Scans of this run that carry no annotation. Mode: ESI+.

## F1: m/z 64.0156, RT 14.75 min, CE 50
* 45.231 ... 999

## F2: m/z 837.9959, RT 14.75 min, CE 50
* 769.898 ... 999

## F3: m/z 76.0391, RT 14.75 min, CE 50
* 51.190 ... 607
* 56.402 ... 614
* 60.981 ... 746
* 76.039 ... 999

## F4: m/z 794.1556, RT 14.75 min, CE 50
* 84.081 ... 999
* 110.071 ... 814
* 224.194 ... 710
* 247.797 ... 804
* 701.050 ... 824

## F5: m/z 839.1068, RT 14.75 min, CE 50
* 110.071 ... 999
* 120.081 ... 339
* 129.102 ... 342
* 312.043 ... 285
* 398.363 ... 317
* 688.820 ... 288

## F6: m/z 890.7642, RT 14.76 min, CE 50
* 445.210 ... 247
* 524.251 ... 271
* 553.311 ... 385
* 637.335 ... 272
* 654.353 ... 999
* 655.361 ... 281
* 749.445 ... 244
* 767.444 ... 939
* 768.442 ... 308
* 772.425 ... 428
* 772.925 ... 279
* 813.428 ... 238
* 820.483 ... 244
* 866.510 ... 362

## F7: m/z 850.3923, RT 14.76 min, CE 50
* 425.141 ... 695
* 447.141 ... 579
* 447.239 ... 568
* 482.750 ... 616
* 546.817 ... 656
* 566.711 ... 838
* 573.346 ... 815
* 616.348 ... 596
* 633.121 ... 787
* 644.469 ... 608
* 697.785 ... 691
* 700.279 ... 761
* 725.669 ... 700
* 845.474 ... 999

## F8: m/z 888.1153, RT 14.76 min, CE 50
* 1058.381 ... 755
* 5610.029 ... 999

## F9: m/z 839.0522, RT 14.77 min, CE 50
* 110.071 ... 999
* 120.081 ... 512
* 129.102 ... 373
* 148.987 ... 388
* 179.008 ... 330
* 307.248 ... 301
* 309.862 ... 315
* 555.977 ... 344

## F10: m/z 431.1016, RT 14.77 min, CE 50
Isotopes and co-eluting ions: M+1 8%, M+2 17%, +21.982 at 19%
* 55.018 ... 450
* 84.045 ... 569
* 126.034 ... 931
* 130.050 ... 999
* 131.045 ... 742
* 134.032 ... 366
* 177.033 ... 823
* 185.037 ... 548
* 231.043 ... 636

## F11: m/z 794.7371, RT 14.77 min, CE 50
* 84.081 ... 963
* 93.851 ... 848
* 110.690 ... 999
* 641.500 ... 940

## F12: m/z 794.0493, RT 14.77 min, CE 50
* 84.080 ... 999
* 98.702 ... 723
* 129.103 ... 744
* 406.911 ... 925

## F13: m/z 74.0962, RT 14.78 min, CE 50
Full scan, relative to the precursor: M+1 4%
* 46.065 ... 108
* 74.096 ... 999

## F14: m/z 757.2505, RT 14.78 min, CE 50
* 447.180 ... 519
* 654.358 ... 999

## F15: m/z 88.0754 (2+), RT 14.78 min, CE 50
* 43.018 ... 185
* 44.065 ... 79
* 44.883 ... 80
* 45.984 ... 81
* 48.634 ... 94
* 53.649 ... 82
* 65.383 ... 93
* 65.815 ... 85
* 70.065 ... 472
* 71.049 ... 105
* 85.864 ... 88
* 88.076 ... 999
* 112.566 ... 86
* 116.063 ... 86

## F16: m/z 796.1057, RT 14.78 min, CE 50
* 735.983 ... 999

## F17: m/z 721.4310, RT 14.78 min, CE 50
* 459.109 ... 851
* 477.622 ... 951
* 619.796 ... 886
* 700.404 ... 999

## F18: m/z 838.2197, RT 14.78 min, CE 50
* 110.071 ... 999
* 116.868 ... 591
* 120.079 ... 674
* 248.108 ... 658
* 352.839 ... 582
* 362.040 ... 655
* 368.374 ... 695
* 664.184 ... 736

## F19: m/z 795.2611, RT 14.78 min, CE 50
* 154.862 ... 879
* 376.666 ... 999
* 562.656 ... 861
* 660.082 ... 937

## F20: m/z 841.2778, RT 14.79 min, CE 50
* 467.188 ... 289
* 538.224 ... 268
* 553.312 ... 405
* 654.357 ... 999
* 655.359 ... 377
* 656.366 ... 295
* 749.442 ... 257
* 767.437 ... 888
* 768.448 ... 504
* 772.427 ... 375
* 772.926 ... 368
* 813.420 ... 253
* 820.487 ... 301
* 823.395 ... 256

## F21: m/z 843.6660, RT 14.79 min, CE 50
* 767.454 ... 999
* 780.449 ... 729

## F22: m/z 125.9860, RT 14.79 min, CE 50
* 41.590 ... 568
* 84.959 ... 999
* 97.395 ... 571
* 103.355 ... 584

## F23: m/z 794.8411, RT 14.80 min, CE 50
* 105.177 ... 798
* 132.315 ... 749
* 170.635 ... 760
* 197.068 ... 817
* 211.472 ... 999
* 396.021 ... 967

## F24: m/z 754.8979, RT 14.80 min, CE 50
* 100.898 ... 825
* 159.140 ... 970
* 160.991 ... 943
* 412.738 ... 964
* 416.062 ... 785
* 458.345 ... 874
* 706.174 ... 999

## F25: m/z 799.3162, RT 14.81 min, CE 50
* 436.323 ... 809
* 486.763 ... 775
* 555.882 ... 842
* 654.351 ... 999
* 781.595 ... 833

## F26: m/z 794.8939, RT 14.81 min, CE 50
* 220.687 ... 541
* 228.423 ... 999
* 258.882 ... 572

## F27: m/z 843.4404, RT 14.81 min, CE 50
* 808.975 ... 999

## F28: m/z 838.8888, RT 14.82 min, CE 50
* 110.071 ... 999
* 120.081 ... 497
* 122.856 ... 265
* 172.790 ... 241
* 281.923 ... 249
* 419.135 ... 239

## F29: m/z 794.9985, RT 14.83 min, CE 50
* 1057.846 ... 962
* 1141.009 ... 999
* 1227.351 ... 935

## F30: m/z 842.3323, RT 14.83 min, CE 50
* 654.365 ... 868
* 840.500 ... 999

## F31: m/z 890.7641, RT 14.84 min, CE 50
* 467.189 ... 378
* 476.253 ... 250
* 553.306 ... 362
* 654.360 ... 999
* 655.359 ... 361
* 656.358 ... 296
* 693.393 ... 332
* 749.444 ... 338
* 767.442 ... 993
* 768.447 ... 395
* 772.426 ... 385
* 772.928 ... 354
* 773.430 ... 236
* 866.514 ... 425

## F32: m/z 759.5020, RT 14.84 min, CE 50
* 559.818 ... 999

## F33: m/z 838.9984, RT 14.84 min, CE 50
* 110.071 ... 999
* 120.081 ... 355
* 129.102 ... 477
* 136.076 ... 318
* 730.131 ... 318

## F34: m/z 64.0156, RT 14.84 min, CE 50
* 42.151 ... 958
* 55.464 ... 999
* 56.365 ... 972

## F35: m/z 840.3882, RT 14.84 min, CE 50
* 664.359 ... 999

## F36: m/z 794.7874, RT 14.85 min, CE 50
* 97.943 ... 759
* 102.953 ... 783
* 113.874 ... 910
* 213.961 ... 999
* 697.424 ... 859

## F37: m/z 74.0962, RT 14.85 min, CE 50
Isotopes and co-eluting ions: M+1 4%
* 46.065 ... 104
* 74.096 ... 999

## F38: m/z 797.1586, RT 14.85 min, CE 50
* 445.208 ... 377
* 467.184 ... 323
* 524.239 ... 412
* 538.228 ... 320
* 553.312 ... 413
* 593.334 ... 319
* 607.359 ... 329
* 637.336 ... 380
* 654.355 ... 622
* 655.362 ... 647
* 693.376 ... 488
* 747.422 ... 402
* 749.439 ... 351
* 767.444 ... 999

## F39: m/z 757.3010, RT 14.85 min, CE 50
* 620.862 ... 682
* 637.324 ... 572
* 654.359 ... 999
* 655.369 ... 471
* 693.392 ... 689
* 727.228 ... 530

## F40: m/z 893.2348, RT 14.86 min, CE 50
* 586.913 ... 737
* 654.359 ... 999

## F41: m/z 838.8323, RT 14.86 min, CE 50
* 110.071 ... 999
* 120.081 ... 443
* 129.102 ... 379
* 202.067 ... 288
* 440.977 ... 300
* 585.607 ... 297
* 615.947 ... 356
* 660.161 ... 298

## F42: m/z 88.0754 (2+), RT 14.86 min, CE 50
* 43.018 ... 204
* 70.065 ... 631
* 88.076 ... 999
* 106.338 ... 93

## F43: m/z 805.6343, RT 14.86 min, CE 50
* 481.277 ... 789
* 516.172 ... 960
* 761.013 ... 999

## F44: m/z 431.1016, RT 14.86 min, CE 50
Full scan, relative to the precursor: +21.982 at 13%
* 50.921 ... 816
* 68.072 ... 738
* 91.255 ... 794
* 103.245 ... 999
* 111.713 ... 790
* 232.044 ... 858

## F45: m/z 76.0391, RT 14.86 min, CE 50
* 40.720 ... 744
* 44.487 ... 765
* 45.801 ... 729
* 46.106 ... 732
* 53.359 ... 796
* 65.571 ... 757
* 76.040 ... 999

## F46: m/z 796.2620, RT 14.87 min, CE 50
* 772.935 ... 999

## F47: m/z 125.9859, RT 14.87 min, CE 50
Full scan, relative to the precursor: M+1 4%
* 84.960 ... 999
* 87.085 ... 578
* 108.044 ... 978

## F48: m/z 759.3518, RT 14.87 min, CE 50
* 759.869 ... 961
* 802.971 ... 999

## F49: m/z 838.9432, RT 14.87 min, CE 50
* 110.071 ... 999
* 120.081 ... 815
* 129.103 ... 605
* 199.902 ... 330
* 665.982 ... 478

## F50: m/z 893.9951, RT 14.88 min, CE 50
* 472.873 ... 876
* 625.753 ... 983
* 746.323 ... 999
* 767.427 ... 917

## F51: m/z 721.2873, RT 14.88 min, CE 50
* 796.872 ... 619
* 894.295 ... 659
* 904.994 ... 999
* 1353.661 ... 677

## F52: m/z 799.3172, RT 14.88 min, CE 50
* 799.436 ... 936
* 800.317 ... 999
* 1105.226 ... 890

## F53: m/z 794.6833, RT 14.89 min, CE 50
* 425.267 ... 999
* 440.793 ... 965

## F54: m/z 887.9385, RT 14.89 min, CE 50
* 990.868 ... 841
* 2385.498 ... 999

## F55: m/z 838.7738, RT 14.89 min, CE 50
* 110.071 ... 999
* 120.081 ... 536
* 129.102 ... 691
* 136.075 ... 363
* 546.465 ... 309

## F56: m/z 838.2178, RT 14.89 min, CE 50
* 91.181 ... 714
* 94.289 ... 611
* 110.071 ... 999
* 129.401 ... 731
* 273.084 ... 812

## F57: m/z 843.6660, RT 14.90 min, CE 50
* 482.307 ... 563
* 553.306 ... 530
* 768.464 ... 572
* 835.843 ... 999

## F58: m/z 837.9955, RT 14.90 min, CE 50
* 110.071 ... 999
* 126.923 ... 394
* 321.863 ... 408
* 390.209 ... 396

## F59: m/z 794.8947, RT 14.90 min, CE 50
* 110.072 ... 999
* 240.882 ... 686
* 511.874 ... 701
* 593.375 ... 656
* 604.782 ... 659
* 624.429 ... 595
* 759.514 ... 565

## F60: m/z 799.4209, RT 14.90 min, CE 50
* 464.877 ... 660
* 654.346 ... 999

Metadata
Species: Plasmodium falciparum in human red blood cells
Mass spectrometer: Thermo Orbitrap Exploris 240
Run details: time: 12 h; strain: PfD7-GFP; treatment: vehicle (DMSO); health: infected; material: red blood cells; chromatography: HILIC; Atlantis Premier BEH Z-HILIC (100 x 2.1mm, 1.7um)
Data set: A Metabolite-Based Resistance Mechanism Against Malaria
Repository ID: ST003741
